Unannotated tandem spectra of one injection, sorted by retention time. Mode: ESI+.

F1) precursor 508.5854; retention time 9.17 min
strong (>30%): 508.5829
medium (5-30%): 87.0435 99.1171 113.1370 157.1231 168.9153 184.9374 185.9442 190.9001 256.2604 283.1505 283.2704 284.3310 284.8193 294.1739 311.1680 342.7748 465.3846 467.3067 467.5002 494.4114
weak (<5%): 177.1063

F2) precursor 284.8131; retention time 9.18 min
strong (>30%): 167.1422 196.1082 198.0402 213.8891 219.1753 230.8993 239.1546 267.0960 269.2497 283.1165

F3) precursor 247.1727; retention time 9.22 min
strong (>30%): 124.0866
medium (5-30%): 125.0905 148.0877 165.1149 206.1394 247.1699
weak (<5%): 190.1185

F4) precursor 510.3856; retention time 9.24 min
strong (>30%): 508.5800
medium (5-30%): 110.0718 111.1128 131.0829 133.0923 207.1206 236.9241 256.2619 268.8471 283.1787 283.2654 311.1671 316.9834 495.3810 508.4987
weak (<5%): 89.0602 139.9384 181.9454 216.0985 506.4937 507.3614 507.5611

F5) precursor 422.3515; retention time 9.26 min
strong (>30%): 195.1184 203.0438 221.0549 223.1265 321.1402 362.1646 377.3219 405.3293
medium (5-30%): 121.1026 146.9804 149.0293 196.1343 221.0331 234.1153 240.9752 255.2297 259.8892 286.8112 303.1369 333.0679 340.1415 420.2633

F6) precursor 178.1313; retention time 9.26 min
strong (>30%): 91.0578 119.0538 125.0730 133.0739 139.9921

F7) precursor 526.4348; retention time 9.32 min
strong (>30%): 523.6010
medium (5-30%): 190.8988 524.6066
weak (<5%): 510.4031 522.6013 526.4293

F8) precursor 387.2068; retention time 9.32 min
strong (>30%): 385.2542 387.2028
medium (5-30%): 137.0944 223.2760 335.1536 353.2203 371.1851 371.2239 385.2889
weak (<5%): 119.1224 305.9908 369.0996 385.2133

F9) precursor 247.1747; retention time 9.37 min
strong (>30%): 124.0873
medium (5-30%): 125.0924 148.0854 189.1127 206.1385
weak (<5%): 107.0608 165.1155

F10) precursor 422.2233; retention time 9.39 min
strong (>30%): 146.9825 203.0437 321.1416
medium (5-30%): 89.0598 90.9773 147.9827 171.1420 177.1153 181.1337 221.0559 223.1147 226.8735 229.2174 257.2505 322.1457 336.1383 347.7763 362.3277 376.2564 379.2989 407.3435 411.1669

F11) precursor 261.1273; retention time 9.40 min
strong (>30%): 163.0791 165.0887 166.0885 199.0824 228.8946 245.1460 259.2845

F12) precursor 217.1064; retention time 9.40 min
strong (>30%): 217.1055
medium (5-30%): 80.9471 100.0761 160.0726 200.0513
weak (<5%): 188.0806

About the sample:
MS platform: maXis
Study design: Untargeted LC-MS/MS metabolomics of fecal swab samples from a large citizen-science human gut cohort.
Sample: run type: blank
Dataset: AmericanGut3K dataset
